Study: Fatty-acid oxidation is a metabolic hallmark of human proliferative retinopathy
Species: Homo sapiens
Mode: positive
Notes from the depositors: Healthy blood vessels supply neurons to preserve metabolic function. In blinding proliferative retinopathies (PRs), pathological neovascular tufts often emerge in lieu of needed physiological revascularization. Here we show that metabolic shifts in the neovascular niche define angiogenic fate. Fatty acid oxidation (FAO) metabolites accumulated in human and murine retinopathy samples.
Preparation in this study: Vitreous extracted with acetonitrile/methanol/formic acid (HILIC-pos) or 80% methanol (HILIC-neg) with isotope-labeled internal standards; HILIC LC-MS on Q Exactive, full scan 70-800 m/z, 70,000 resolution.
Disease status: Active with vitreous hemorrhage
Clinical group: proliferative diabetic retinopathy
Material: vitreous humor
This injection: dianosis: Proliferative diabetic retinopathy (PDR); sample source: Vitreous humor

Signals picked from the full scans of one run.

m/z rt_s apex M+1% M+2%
332.207 112 1.9e5 - -
134.068 112 1.9e5 - -
88.022 112 1.7e5 - -
357.191 112 1.7e5 - -
362.181 112 1.6e5 - -
203.143 112 1.6e5 - -
344.207 112 1.4e5 - -
189.127 112 1.2e5 - -
113.060 112 1.4e6 - -
174.149 112 1.3e6 - -
448.187 112 1.0e6 26 -
99.044 112 9.9e5 - -
87.044 112 7.9e5 - -
111.044 112 7.2e5 - -
205.143 112 6.9e5 - -
271.190 112 4.5e5 - -
159.065 112 4.3e5 - -
140.011 112 3.8e5 - -
221.154 112 3.7e5 - -
265.104 112 3.7e5 - -
301.165 112 3.4e5 - -
285.170 112 3.0e5 - -
302.160 112 2.9e5 - -
161.132 112 2.8e5 - -
434.238 112 2.4e5 - -
167.143 112 2.3e5 - -
358.222 112 2.3e5 - -
236.113 112 2.2e5 - -
344.243 112 2.0e5 - -
230.175 112 1.9e5 - -
207.102 112 1.8e5 - -
258.170 112 1.7e5 - -
258.134 112 1.7e5 - -
246.134 112 1.6e5 - -
625.229 112 1.4e5 - -
355.211 112 1.2e5 - -
329.196 112 1.2e5 - -
318.191 113 1.5e6 17 -
195.138 113 9.8e5 - -
279.113 113 7.7e5 19 -
484.163 113 6.6e5 31 33
213.148 113 6.0e5 - -
597.234 113 5.3e5 38 -
311.185 113 3.4e5 - -
360.202 113 2.8e5 - -
455.177 113 2.7e5 - -
93.070 113 2.2e5 - -
424.290 113 2.0e5 - -
525.197 113 1.8e5 - -
408.223 113 1.7e5 - -
300.181 113 1.6e5 - -
256.154 113 1.5e5 - -
353.232 113 1.5e5 - -
367.211 113 1.3e5 - -
155.070 113 1.7e6 - -
157.086 113 1.2e6 - -
178.086 113 1.0e6 - -
89.060 113 9.3e5 - -
107.070 113 8.9e5 - -
641.261 113 5.6e5 36 -
336.238 113 5.5e5 - -
332.170 113 5.1e5 - -
210.112 113 4.7e5 - -
276.144 113 4.6e5 - -
261.243 113 3.9e5 - -
299.185 113 3.5e5 - -
271.154 113 3.2e5 - -
241.107 113 3.1e5 - -
320.170 113 3.1e5 - -
253.097 113 2.9e5 - -
83.085 113 2.8e5 - -
189.148 113 2.6e5 - -
657.256 113 2.4e5 - -
316.176 113 2.4e5 - -
346.186 113 2.4e5 - -
244.154 113 2.3e5 - -
330.191 113 2.0e5 - -
329.136 113 1.9e5 - -
130.086 113 1.9e5 - -
307.190 113 1.8e5 - -
299.139 113 1.8e5 - -
360.238 113 1.7e5 - -
285.133 113 1.7e5 - -
464.249 113 1.6e5 - -
101.096 113 1.5e5 - -
358.186 113 1.3e5 - -
276.181 113 1.3e5 - -
508.208 114 4.3e5 31 -
390.212 114 2.7e5 - -
167.070 114 2.6e5 - -
374.218 114 2.5e5 - -
274.129 114 2.5e5 - -
262.165 114 2.3e5 - -
404.228 114 2.2e5 - -
315.180 114 2.1e5 - -
100.112 114 1.8e5 - -
429.228 114 1.7e5 - -
71.049 114 1.5e5 - -
306.300 114 1.5e5 - -
289.274 114 5.9e5 - -
257.138 114 4.3e5 - -
272.149 114 4.3e5 - -
229.144 114 4.0e5 - -
319.284 114 2.1e5 - -
254.102 114 1.8e5 - -
359.206 114 1.7e5 - -
170.027 114 1.3e5 - -
687.229 114 1.1e5 - -
274.165 115 9.1e5 25 -
91.054 115 4.7e5 - -
520.509 115 2.7e5 - -
246.170 115 2.3e5 - -
355.284 115 2.1e5 - -
105.034 115 1.2e5 - -
117.070 115 3.2e5 - -
115.054 115 1.7e5 - -
659.271 115 1.5e5 - -
491.192 115 1.5e5 - -
212.020 116 1.5e6 13 -
147.065 116 1.2e6 - -
103.801 116 9.7e5 - -
129.055 116 8.6e5 - -
279.123 116 6.6e5 - -
239.128 116 6.4e5 21 -
277.107 116 5.3e5 - -
260.149 116 4.5e5 - -
127.039 116 4.0e5 - -
104.052 116 2.8e5 - -
354.285 116 2.6e5 - -
299.162 116 2.4e5 - -
414.255 116 2.3e5 - -
173.096 116 2.2e5 - -
415.439 116 1.8e5 - -
366.373 116 1.8e5 - -
145.050 116 1.7e5 - -
81.033 116 1.7e5 - -
215.089 116 1.6e5 - -
108.058 116 1.5e5 - -
414.982 116 1.4e5 - -
133.065 117 1.8e6 - -
416.200 117 5.8e5 - -
340.357 117 5.4e5 - -
416.176 117 3.6e5 - -
416.226 117 3.5e5 - -
446.254 117 3.0e5 - -
190.123 117 2.7e5 - -
502.174 117 2.7e5 - -
370.088 117 2.3e5 - -
459.249 117 2.2e5 - -
85.028 117 2.0e5 - -
488.301 117 1.9e5 - -
421.232 117 1.8e5 - -
230.140 117 1.5e5 - -
275.258 117 5.6e5 - -
105.070 117 2.5e5 - -
203.107 117 2.2e5 - -
381.218 117 2.2e5 - -
217.122 117 1.5e5 - -
227.164 118 6.8e5 - -
450.270 118 5.7e5 - -
392.228 118 5.1e5 - -
286.144 118 4.5e5 - -
278.160 118 4.0e5 - -
245.175 118 3.3e5 - -
254.212 118 3.1e5 - -
320.207 118 2.5e5 - -
514.316 118 2.2e5 - -
108.089 118 2.2e5 - -
375.201 118 2.0e5 - -
204.123 118 1.9e5 - -
267.123 118 1.6e5 - -
524.156 118 1.5e5 - -
176.107 118 1.4e5 - -
245.102 118 1.4e5 - -
309.133 118 1.3e5 - -
325.118 118 1.3e6 18 -
229.199 118 1.3e6 - -
191.143 118 1.2e6 - -
193.159 118 1.2e6 14 -
173.133 118 1.0e6 - -
211.169 118 1.0e6 13 -
494.192 118 8.0e5 - -
136.022 118 7.6e5 - -
175.148 118 6.6e5 - -
163.148 118 5.4e5 - -
181.159 118 5.2e5 - -
629.261 118 4.0e5 - -
272.222 118 2.0e5 - -
131.086 118 1.6e5 - -
431.384 118 1.3e5 - -
247.227 119 5.7e5 24 -
218.118 119 5.2e5 - -
273.133 119 3.5e5 - -
252.144 119 3.4e5 - -
312.326 119 2.4e5 - -
508.312 119 2.0e5 - -
170.154 119 1.5e5 - -
300.202 119 1.1e5 - -
318.155 119 1.1e5 - -
243.123 119 4.0e5 - -
234.134 119 3.5e5 - -
310.311 119 3.0e5 - -
315.180 119 3.0e5 - -
219.174 119 2.8e5 - -
143.070 119 2.7e5 - -
352.233 119 2.7e5 - -
332.207 119 2.6e5 - -
655.240 119 2.4e5 - -
500.180 119 2.1e5 - -
145.101 119 1.7e5 - -
238.188 119 1.2e5 - -
311.149 119 1.2e5 - -
116.107 119 1.2e5 - -
211.133 120 1.0e6 - -
284.295 120 9.8e5 18 -
282.279 120 8.9e5 - -
336.202 120 8.3e5 - -
279.019 120 6.6e5 - -
401.338 120 5.1e5 - -
271.108 120 3.3e5 - -
361.331 120 2.5e5 - -
378.358 120 1.7e5 - -
399.322 120 7.3e5 24 -
524.239 120 5.1e5 27 -
292.175 120 2.3e5 - -
329.157 120 2.3e5 - -
256.118 121 8.8e5 - -
212.201 121 6.3e5 - -
492.213 121 5.1e5 31 -
347.316 121 3.5e5 - -
431.316 121 3.1e5 - -
364.342 121 2.7e5 - -
364.233 121 1.9e5 - -
630.264 121 1.6e5 - -
184.097 121 1.2e5 - -
193.086 121 1.1e5 - -
617.216 121 1.6e6 32 24
297.133 121 1.4e6 - -
595.255 121 9.5e5 36 -
97.101 121 7.8e5 - -
582.247 121 4.8e5 - -
395.363 121 4.3e5 - -
101.096 121 4.0e5 - -
384.129 121 3.4e5 - -
82.065 121 3.1e5 - -
208.191 121 3.0e5 - -
333.300 121 2.7e5 - -
343.129 121 1.7e5 - -
350.327 121 1.7e5 - -
453.189 121 1.4e5 - -
376.319 121 1.3e5 - -
429.191 121 1.2e5 - -
352.321 122 1.3e6 28 -
581.240 122 7.8e5 - -
373.201 122 6.9e5 - -
80.049 122 6.5e5 - -
149.060 122 5.7e5 - -
118.086 122 5.5e5 - -
607.767 122 5.4e5 - -
448.233 122 5.3e5 - -
348.202 122 5.3e5 - -
627.245 122 4.5e5 33 -
229.120 122 3.1e5 - -
393.207 122 3.1e5 - -
331.175 122 2.7e5 - -
182.962 122 1.6e5 - -
138.091 122 1.1e5 - -
319.284 122 7.4e5 - -
287.139 122 4.9e5 - -
635.159 122 3.4e5 48 -
151.097 122 2.9e5 - -
494.229 122 2.8e5 - -
403.150 122 2.4e5 - -
631.277 123 1.7e6 34 -
225.196 123 1.6e6 - -
371.124 123 1.5e6 23 -
227.128 123 1.4e6 - -
125.096 123 1.3e6 - -
188.128 123 1.3e6 - -
171.102 123 8.2e5 - -
255.123 123 6.2e5 - -
548.180 123 6.0e5 - -
152.107 123 5.3e5 - -
245.139 123 3.9e5 - -
508.436 123 3.2e5 - -
215.128 123 3.2e5 - -
306.155 123 3.2e5 - -
657.256 123 2.6e5 - -
141.091 123 1.8e6 - -
269.129 123 1.6e6 - -
611.250 123 1.4e6 38 -
345.275 123 1.3e6 - -
167.107 123 1.1e6 - -
166.086 123 9.4e5 - -
165.091 123 9.0e5 - -
452.374 123 8.3e5 - -
464.218 123 8.1e5 - -
127.075 123 8.1e5 - -
304.176 123 8.0e5 - -
431.207 123 7.5e5 - -
195.102 123 6.8e5 - -
253.144 123 6.5e5 - -
209.117 123 6.3e5 - -
326.306 123 6.2e5 - -
283.154 123 6.1e5 - -
225.149 123 5.9e5 - -
151.075 123 5.7e5 - -
287.149 123 5.6e5 - -
185.117 123 5.6e5 - -
223.133 123 5.4e5 - -
613.266 123 5.1e5 - -
213.112 123 5.1e5 - -
225.112 123 4.8e5 - -
615.245 123 4.7e5 - -
269.138 123 4.7e5 - -
241.143 123 4.7e5 - -
131.070 123 4.4e5 - -
185.081 123 4.3e5 - -
281.175 123 4.3e5 - -
271.154 123 3.3e5 - -
308.295 123 3.3e5 - -
219.138 123 3.1e5 - -
185.129 123 3.0e5 - -
394.353 123 2.9e5 - -
608.224 123 2.9e5 - -
434.208 123 2.8e5 - -
462.203 123 2.7e5 - -
495.196 123 2.6e5 - -
339.180 123 2.6e5 - -
787.283 123 2.6e5 - -
309.170 123 2.4e5 - -
313.165 123 2.4e5 - -
295.154 123 2.3e5 - -
327.180 123 2.3e5 - -
524.203 123 2.3e5 - -
233.066 123 2.2e5 - -
157.122 123 2.1e5 - -
267.123 123 2.0e5 - -
213.149 123 2.0e5 - -
203.143 123 1.8e5 - -
115.075 124 1.7e6 - -
95.086 124 1.6e6 - -
296.259 124 1.6e6 - -
107.070 124 1.6e6 - -
466.198 124 1.5e6 32 -
109.065 124 1.4e6 - -
179.107 124 1.3e6 - -
331.129 124 1.3e6 - -
526.432 124 1.3e6 30 -
142.123 124 1.2e6 - -
468.213 124 1.2e6 - -
182.081 124 1.2e6 - -
418.176 124 1.2e6 - -
178.086 124 1.2e6 - -
254.212 124 1.1e6 - -
139.112 124 1.1e6 - -
673.287 124 1.1e6 41 -
183.078 124 1.1e6 - -
436.187 124 1.1e6 - -
263.237 124 1.1e6 - -
482.405 124 1.1e6 - -
464.182 124 1.1e6 - -
313.155 124 1.1e6 - -
181.122 124 1.1e6 - -
465.190 124 1.0e6 - -
317.113 124 1.0e6 - -
232.191 124 1.0e6 - -
496.208 124 1.0e6 - -
365.135 124 9.9e5 - -
267.159 124 9.9e5 - -
149.096 124 9.8e5 - -
101.060 124 9.6e5 - -
294.243 124 9.5e5 - -
570.458 124 9.4e5 28 -
89.060 124 9.2e5 - -
482.229 124 9.1e5 - -
333.145 124 9.0e5 - -
172.170 124 8.9e5 - -
432.192 124 8.9e5 - -
193.122 124 8.8e5 - -
450.203 124 8.6e5 - -
133.101 124 8.6e5 - -
480.213 124 8.6e5 - -
339.301 124 8.5e5 - -
135.117 124 8.5e5 - -
482.193 124 8.4e5 - -
224.092 124 8.3e5 - -
381.311 124 8.2e5 - -
345.145 124 8.2e5 - -
125.060 124 8.1e5 - -
198.053 124 8.1e5 - -
283.144 124 8.1e5 - -
540.447 124 7.8e5 - -
389.171 124 7.8e5 - -
197.154 124 7.7e5 - -
197.117 124 7.7e5 - -
151.112 124 7.5e5 - -
154.086 124 7.4e5 - -
81.070 124 7.3e5 - -
299.139 124 7.3e5 - -
